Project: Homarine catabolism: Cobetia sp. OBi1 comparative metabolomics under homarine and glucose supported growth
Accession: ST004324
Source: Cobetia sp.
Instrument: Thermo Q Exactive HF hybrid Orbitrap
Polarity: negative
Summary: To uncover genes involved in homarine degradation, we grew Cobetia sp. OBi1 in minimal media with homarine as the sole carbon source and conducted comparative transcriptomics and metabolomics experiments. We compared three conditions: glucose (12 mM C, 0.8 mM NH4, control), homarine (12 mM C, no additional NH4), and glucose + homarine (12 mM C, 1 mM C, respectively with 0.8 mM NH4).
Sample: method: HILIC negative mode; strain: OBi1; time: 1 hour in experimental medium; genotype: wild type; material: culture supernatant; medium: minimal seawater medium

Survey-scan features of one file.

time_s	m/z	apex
254	95.024	2.6e5
254	115.920	1.9e5
255	227.625	2.7e5
256	214.081	4.4e5
256	61.974	1.3e5
257	250.892	4.3e5
257	261.097	2.6e5
257	112.998	1.8e5
257	61.115	1.5e5
259	61.975	2.3e5
261	62.023	2.4e5
263	227.621	3.7e5
264	61.942	3.2e5
265	300.088	2.8e5
265	248.081	2.3e5
267	62.013	3.0e5
270	261.097	2.2e5
270	87.044	2.0e5
271	62.000	4.0e5
271	61.951	3.5e5
273	227.623	3.4e5
274	123.460	2.3e5
275	61.961	3.4e5
275	183.037	3.0e5
275	61.951	4.5e5
276	62.023	3.8e5
277	62.032	3.0e5
280	214.081	2.5e5
283	183.037	3.2e5
284	123.415	1.9e5
285	61.961	3.7e5
285	62.013	3.2e5
285	336.328	2.4e5
286	123.027	3.4e5
286	123.460	3.4e5
288	61.942	3.3e5
289	190.002	4.5e5
291	180.094	4.1e5
293	178.081	2.4e5
294	101.060	2.3e5
295	304.087	1.3e5
295	157.123	3.4e5
295	73.028	3.3e5
295	88.003	1.5e5
296	143.107	2.1e5
297	85.028	3.5e5
298	183.983	4.0e5
298	117.055	3.0e5
298	61.862	1.9e5
298	249.971	1.4e5
298	90.027	1.1e5
300	297.154	2.7e5
300	191.009	2.4e5
301	210.060	2.5e5
301	72.992	1.1e5
301	97.999	8.0e4
302	96.008	9.0e4
302	109.941	7.8e4
303	254.013	1.9e5
303	102.055	1.4e5
303	221.155	1.0e5
303	115.026	8.0e4
303	265.158	7.2e4
303	299.093	5.8e4
304	172.122	1.6e5
304	312.173	1.5e5
304	339.905	1.3e5
304	115.039	1.1e5
305	284.268	4.0e5
305	249.977	2.7e5
305	141.001	2.2e5
306	313.932	2.2e5
306	336.328	3.4e5
306	475.192	1.3e5
306	79.956	1.1e5
306	268.947	9.8e4
306	194.940	7.0e4
306	248.582	6.7e4
306	336.900	5.1e4
307	116.928	3.5e5
307	411.058	2.2e5
307	219.008	7.2e4
307	182.993	5.4e4
308	107.043	4.3e5
308	164.035	1.3e5
309	172.991	2.3e5
309	236.953	7.4e4
309	135.035	5.6e4
310	131.036	3.3e5
310	157.051	2.7e5
310	225.090	1.0e5
310	184.063	9.7e4
310	133.040	9.4e4
310	158.072	6.7e4
312	93.017	7.6e4
313	105.045	4.4e5
313	118.040	3.5e5
313	134.035	3.1e5
313	171.067	2.8e5
313	186.078	2.8e5
313	95.024	2.7e5
313	150.067	2.6e5
313	122.035	2.5e5
313	90.009	1.8e5
313	144.056	1.6e5
313	173.083	1.6e5
313	175.062	1.6e5
313	146.072	1.5e5
313	189.078	1.5e5
313	93.008	1.5e5
313	108.056	1.4e5
313	190.073	1.3e5
313	111.019	1.3e5
313	202.073	1.2e5
313	200.094	1.2e5
313	137.035	1.2e5
313	162.078	9.6e4
313	135.056	8.8e4
313	61.017	5.8e4
313	133.991	5.2e4
314	130.040	4.1e5
314	110.035	4.0e5
314	138.067	3.5e5
314	147.067	3.4e5
314	66.009	3.3e5
314	177.078	3.2e5
314	159.067	2.9e5
314	124.051	2.6e5
314	65.997	2.3e5
314	96.056	2.3e5
314	108.019	2.2e5
314	97.040	2.2e5
314	227.202	2.1e5
314	162.067	2.1e5
314	172.062	2.0e5
314	134.072	1.9e5
314	67.029	1.9e5
314	149.046	1.7e5
314	121.040	1.6e5
314	99.019	1.5e5
314	161.083	1.3e5
314	116.025	1.3e5
314	204.089	1.2e5
314	135.067	1.2e5
314	125.035	1.2e5
314	165.078	1.1e5
314	74.024	1.1e5
314	210.079	9.9e4
314	227.616	9.8e4
314	188.093	9.4e4
314	98.035	9.3e4
314	84.044	8.8e4
314	135.030	7.9e4
314	183.067	7.8e4
314	191.094	7.5e4
314	122.072	6.5e4
314	152.046	6.2e4
314	174.067	5.8e4
315	257.239	7.8e4
315	117.928	5.7e4
315	87.019	7.7e4
315	203.094	6.1e4
315	123.019	5.4e4
316	140.986	1.4e5
317	223.018	1.7e5
318	292.192	7.2e4
318	283.630	6.6e4
319	281.249	8.4e4
319	227.058	5.5e4
320	105.045	3.5e5
320	171.067	2.7e5
320	111.055	2.7e5
320	138.067	1.9e5
321	114.935	2.7e5
322	238.128	8.9e4
322	474.287	7.8e4
322	167.993	5.6e4
324	122.024	2.7e5
324	239.096	8.8e4
324	198.501	6.4e4
325	165.078	5.9e4
325	101.023	1.3e5
325	96.008	8.5e4
325	258.922	6.8e4
325	137.035	6.3e4
325	130.050	5.7e4
325	61.116	5.7e4
326	293.177	1.8e5
326	93.053	5.7e4
327	197.999	3.0e5
328	240.091	7.9e4
329	61.002	1.5e5
329	330.150	8.9e4
329	265.158	6.4e4
330	198.501	7.0e4
331	337.907	2.2e5
331	257.240	5.7e4
332	171.139	2.7e5
332	133.051	2.0e5
332	91.039	8.3e4
332	440.188	6.0e4
333	123.901	7.3e4
333	110.060	6.8e4
334	177.067	1.6e5
334	190.002	5.2e4
335	139.059	3.4e5
335	117.055	1.3e5
336	202.006	1.7e5
336	229.098	1.0e5
336	162.067	7.0e4
336	156.996	6.8e4
336	135.035	5.8e4
338	137.043	3.8e5
338	144.056	7.9e4
339	293.061	1.8e5
339	61.017	1.1e5
339	184.984	1.0e5
339	201.001	9.6e4
339	79.956	8.8e4
339	139.937	6.3e4
339	298.157	5.8e4
339	411.091	5.6e4
340	235.122	2.8e5
341	116.934	1.4e5
341	227.613	9.1e4
341	194.994	6.8e4
341	227.997	5.3e4
341	136.991	5.0e4
342	61.001	3.1e5
342	221.984	1.5e5
342	438.102	9.3e4
342	281.249	8.3e4
342	212.132	7.0e4
344	460.084	5.5e4
344	88.039	5.1e4
344	93.008	8.8e4
344	284.981	6.3e4
345	340.204	7.6e4
345	93.017	5.6e4
346	107.060	6.9e4
346	299.093	5.1e4
347	212.018	7.3e4
347	269.249	5.5e4
348	265.158	7.3e4
349	258.045	1.1e5
349	497.173	7.1e4
349	61.978	5.0e4
350	119.034	1.4e5
350	142.050	7.1e4
350	188.093	7.0e4
350	119.024	6.1e4
351	120.056	3.7e5
351	130.040	2.6e5
351	157.051	2.6e5
351	131.036	2.5e5
351	172.062	1.6e5
351	198.078	1.6e5
351	90.009	1.2e5
351	189.078	1.2e5
351	185.083	9.3e4
351	116.024	8.2e4
351	135.067	7.4e4
351	201.078	6.1e4
353	144.056	1.1e5
353	134.072	1.1e5
354	65.013	3.1e5
354	448.181	7.6e4
354	117.928	5.5e4
355	322.070	1.4e5
355	95.975	1.3e5
355	190.002	1.0e5
355	285.271	5.4e4
355	137.035	6.8e4
356	123.970	6.6e4
357	199.170	2.0e5
358	326.189	1.2e5
358	149.060	9.4e4
358	475.191	8.2e4
358	119.061	5.8e4
359	298.157	6.3e4
360	193.050	1.0e5
361	105.045	2.6e5
361	150.067	2.0e5
361	110.035	1.8e5
361	66.009	1.7e5
361	122.035	1.4e5
362	145.051	4.3e5
362	92.024	3.5e5
362	163.062	2.7e5
362	68.013	2.6e5
362	133.051	2.5e5
362	82.029	2.4e5
362	118.040	2.4e5
362	123.056	2.3e5
362	148.051	2.2e5
362	134.035	2.1e5
362	111.055	2.1e5
362	161.045	1.2e5
364	337.332	1.0e5
364	88.039	4.9e4
365	79.956	5.1e4
366	113.035	2.7e5
366	114.935	2.0e5
366	241.218	5.9e4
368	212.018	7.3e4
368	227.997	6.2e4
369	136.051	2.9e5
369	163.062	2.7e5
369	248.080	2.3e5
369	114.935	1.9e5
369	157.011	9.1e4
369	336.900	8.4e4
369	61.027	8.0e4
369	61.036	7.0e4
369	135.030	5.8e4
370	93.017	7.6e4
370	87.019	7.2e4
370	257.936	5.0e4
371	313.932	3.6e5
371	105.045	3.4e5
371	146.965	3.1e5
371	118.040	2.7e5
371	107.043	2.4e5
371	133.051	2.4e5
371	171.067	2.4e5
371	159.067	2.0e5
371	147.067	2.0e5
371	107.024	1.6e5
371	177.078	1.3e5
371	172.062	1.3e5
371	190.073	9.6e4
371	116.025	7.7e4
371	69.008	7.7e4
371	161.083	7.5e4
371	200.094	7.3e4
371	76.987	7.1e4
371	82.960	6.1e4
371	237.951	5.9e4
371	135.067	5.6e4
371	61.116	5.5e4
372	65.997	2.0e5
372	61.003	9.0e4
372	93.020	6.3e4
373	137.035	7.2e4
373	90.009	6.8e4
373	174.078	5.7e4
373	209.949	5.2e4
373	135.056	5.0e4
374	65.013	4.0e5
374	110.035	1.9e5
374	124.051	1.7e5
374	203.489	9.5e4
374	227.609	8.3e4
374	236.953	7.7e4
374	184.002	6.6e4
374	140.986	6.3e4
374	152.046	5.8e4
375	145.051	4.3e5
375	92.024	3.2e5
375	157.051	2.2e5
375	186.078	2.1e5
375	173.083	1.1e5
375	134.072	8.9e4
375	225.090	8.2e4
375	93.008	8.0e4
375	258.922	7.5e4
376	187.062	6.1e4
377	212.132	8.4e4
379	214.018	4.4e5
379	281.249	7.5e4
379	474.287	5.9e4
380	148.112	9.9e4
380	391.909	7.4e4
380	139.937	5.9e4
380	254.014	5.6e4
382	227.997	5.1e4
383	114.935	1.7e5
383	238.128	6.3e4
384	130.040	3.5e5
384	121.051	3.1e5
384	171.067	3.0e5
384	131.036	2.7e5
384	186.078	2.0e5
384	162.067	1.5e5
384	198.079	1.2e5
384	191.997	9.1e4
384	160.051	6.9e4
384	135.067	6.7e4
385	87.044	2.4e5
385	79.956	6.7e4
385	257.970	6.7e4
385	241.218	6.7e4
386	124.991	7.2e4
386	212.016	6.6e4
386	433.073	8.3e4
386	123.464	6.4e4
386	61.004	5.0e4
387	114.935	1.5e5
387	424.935	1.1e5
388	173.990	7.1e4
